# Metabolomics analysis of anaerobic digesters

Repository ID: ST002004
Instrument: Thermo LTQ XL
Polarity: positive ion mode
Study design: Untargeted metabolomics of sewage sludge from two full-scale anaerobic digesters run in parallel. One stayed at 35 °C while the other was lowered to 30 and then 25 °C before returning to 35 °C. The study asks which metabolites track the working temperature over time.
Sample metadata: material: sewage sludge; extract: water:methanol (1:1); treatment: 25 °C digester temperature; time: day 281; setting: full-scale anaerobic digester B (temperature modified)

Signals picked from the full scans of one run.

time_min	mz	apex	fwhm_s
1.82	88.063	1.6e4	18
1.83	79.989	3.9e5	5
1.83	59.060	3.8e5	15
1.83	256.175	1.3e5	48
1.83	261.130	2.1e4	25
1.85	164.110	2.1e5	27
1.85	274.267	1.7e4	9
1.86	79.989	3.7e5	5
1.86	101.071	1.6e4	24
1.88	60.044	2.8e5	4
1.89	96.921	1.1e4	14
1.89	255.163	1.0e4	5
1.91	288.110	1.0e4	15
1.92	496.420	9.1e3	19
1.94	83.060	2.4e4	20
1.94	240.152	1.9e4	36
1.95	81.988	1.7e4	7
1.95	81.044	1.2e4	10
1.97	164.110	1.9e5	5
1.97	168.065	9.7e3	9
1.98	60.044	3.1e5	10
1.98	177.043	1.1e5	36
1.98	285.031	1.6e4	5
1.98	274.267	1.6e4	12
1.98	607.033	1.1e4	5
1.98	174.076	9.7e3	3
2.00	270.315	9.0e3	22
2.04	79.989	4.5e5	9
2.04	733.997	9.1e3	64
2.06	272.170	1.1e4	38
2.11	60.044	2.9e5	6
2.11	242.284	6.6e4	25
2.11	227.175	2.7e4	31
2.12	79.989	4.3e5	5
2.12	64.015	2.8e5	13
2.12	136.061	8.3e4	16
2.12	304.299	3.7e4	23
2.14	254.159	5.0e4	44
2.15	81.988	1.8e4	12
2.15	243.287	1.5e4	22
2.17	59.060	3.7e5	7
2.17	219.122	3.2e4	49
2.17	302.305	1.8e4	32
2.18	79.989	4.2e5	9
2.18	137.045	3.8e5	5
2.18	164.110	2.0e5	14
2.18	354.285	8.9e3	10
2.20	59.060	3.1e5	8
2.20	274.267	2.9e4	18
2.20	252.114	1.7e4	16
2.20	252.102	9.0e3	12
2.21	88.063	1.3e4	11
2.26	64.015	2.4e5	15
2.26	136.061	1.0e5	5
2.26	328.321	1.1e4	45
2.27	59.060	3.6e5	14
2.27	459.350	1.2e4	55
2.27	268.096	9.8e3	15
2.27	482.406	9.2e3	5
2.32	274.287	1.5e4	14
2.32	252.104	1.3e4	26
2.32	81.988	1.1e4	14
2.32	716.061	9.6e3	47
2.33	79.989	3.7e5	10
2.33	164.110	1.6e5	22
2.33	88.063	1.3e4	9
2.33	114.091	1.1e4	17
2.35	288.110	9.1e3	21
2.36	274.266	2.9e4	12
2.36	252.116	1.1e4	16
2.38	482.404	1.7e4	11
2.38	274.259	1.4e4	12
2.38	503.376	1.2e4	19
2.39	274.279	3.3e4	27
2.39	274.281	3.0e4	23
2.39	88.063	1.7e4	16
2.41	300.201	1.6e5	57
2.41	122.096	1.0e4	27
2.42	283.175	6.0e4	49
2.42	244.263	2.2e4	29
2.42	194.070	9.5e3	17
2.44	136.061	1.9e5	10
2.44	318.300	6.6e4	28
2.44	327.201	1.2e4	34
2.45	83.060	3.3e4	21
2.45	145.097	2.7e4	23
2.45	244.190	1.1e4	14
2.45	259.115	1.0e4	36
2.47	59.060	3.5e5	12
2.47	74.096	3.5e4	14
2.47	301.205	2.2e4	28
2.48	712.066	1.2e4	14
2.50	230.248	7.0e4	32
2.51	274.268	3.0e4	14
2.51	114.091	1.3e4	9
2.53	305.157	3.1e4	21
2.53	246.242	1.3e4	18
2.56	137.043	2.9e4	9
2.56	274.282	1.9e4	17
2.56	268.109	1.8e4	8
2.57	74.096	3.3e4	16
2.59	230.047	8.9e3	7
2.60	59.060	3.2e5	7
2.60	83.060	3.6e4	8
2.62	114.091	1.1e4	11
2.62	231.251	9.7e3	23
2.63	81.044	9.1e3	8
2.65	137.043	4.5e4	5
2.65	123.091	1.9e4	70
2.65	252.105	1.9e4	12
2.65	252.115	1.7e4	13
2.65	270.111	9.4e3	5
2.66	252.103	1.6e4	7
2.66	130.159	1.2e4	6
2.66	252.116	1.0e4	5
2.68	137.043	6.7e4	3
2.69	118.086	1.1e4	14
2.71	138.049	2.7e5	7
2.71	69.044	4.4e4	14
2.71	137.040	2.3e4	5
2.71	137.069	9.9e3	4
2.73	137.057	1.2e4	5
2.76	268.099	7.0e4	15
2.76	274.268	2.2e4	9
2.76	282.119	1.1e4	19
2.77	60.044	2.3e5	18
2.79	273.084	8.0e4	21
2.79	138.042	5.7e4	74
2.80	79.989	3.4e5	6
2.80	253.106	2.0e4	40
2.80	154.072	1.6e4	31
2.80	308.096	1.1e4	16
2.82	137.064	3.0e4	6
2.82	268.091	2.6e4	11
2.82	268.119	2.2e4	23
2.82	195.099	1.9e4	21
2.83	138.049	2.9e5	5
2.83	404.142	4.1e4	19
2.83	224.114	1.8e4	20
2.83	159.027	1.4e4	27
2.85	270.108	2.7e4	24
2.85	268.093	1.7e4	21
2.85	268.231	9.3e3	32
2.86	175.001	6.9e4	23
2.86	269.101	6.2e4	27
2.86	268.112	4.1e4	26
2.86	267.977	1.1e4	27
2.88	553.209	1.5e4	21
2.88	136.058	1.2e4	5
2.88	252.104	1.0e4	7
2.88	242.284	1.0e4	19
2.89	268.123	1.1e4	15
2.91	137.040	4.0e4	5
2.91	268.115	1.8e4	23
2.92	268.089	2.3e4	8
2.92	157.994	2.2e4	22
2.92	111.067	1.4e4	11
2.92	266.088	1.2e4	41
2.92	273.103	9.9e3	30
2.94	148.096	2.9e4	34
2.95	79.989	4.3e5	7
2.95	165.113	9.8e3	33
2.97	105.042	9.3e3	21
2.98	64.015	2.5e5	19
2.98	59.060	2.4e5	11
2.98	69.044	6.3e4	13
2.98	274.267	1.5e4	8
2.98	182.949	1.2e4	5
2.98	96.922	1.1e4	26
3.00	137.068	1.5e4	5
3.00	112.895	9.9e3	20
3.01	272.100	9.8e4	29
3.03	137.040	2.6e4	18
3.03	139.050	2.3e4	25
3.03	111.066	1.8e4	16
3.03	137.022	1.5e4	8
3.03	99.055	1.1e4	5
3.04	137.058	1.5e4	12
3.04	274.267	1.4e4	5
3.06	118.086	1.7e4	10
3.07	137.059	1.3e4	10
3.10	137.068	1.6e4	8
3.10	137.038	1.4e4	10
3.10	293.047	1.1e4	7
3.10	292.052	1.1e4	32
3.12	79.989	4.4e5	6
3.12	60.044	2.6e5	14
3.12	59.060	2.3e5	7
3.12	137.022	1.8e4	11
3.12	520.189	1.7e4	26
3.12	137.058	1.4e4	5
3.13	268.097	2.6e4	10
3.13	275.075	1.5e4	32
3.17	235.082	1.3e4	38
3.17	276.280	1.2e4	24
3.17	199.180	1.1e4	38
3.18	311.146	2.8e4	37
3.18	217.155	1.7e4	36
3.18	123.092	1.3e4	5
3.20	79.989	3.9e5	6
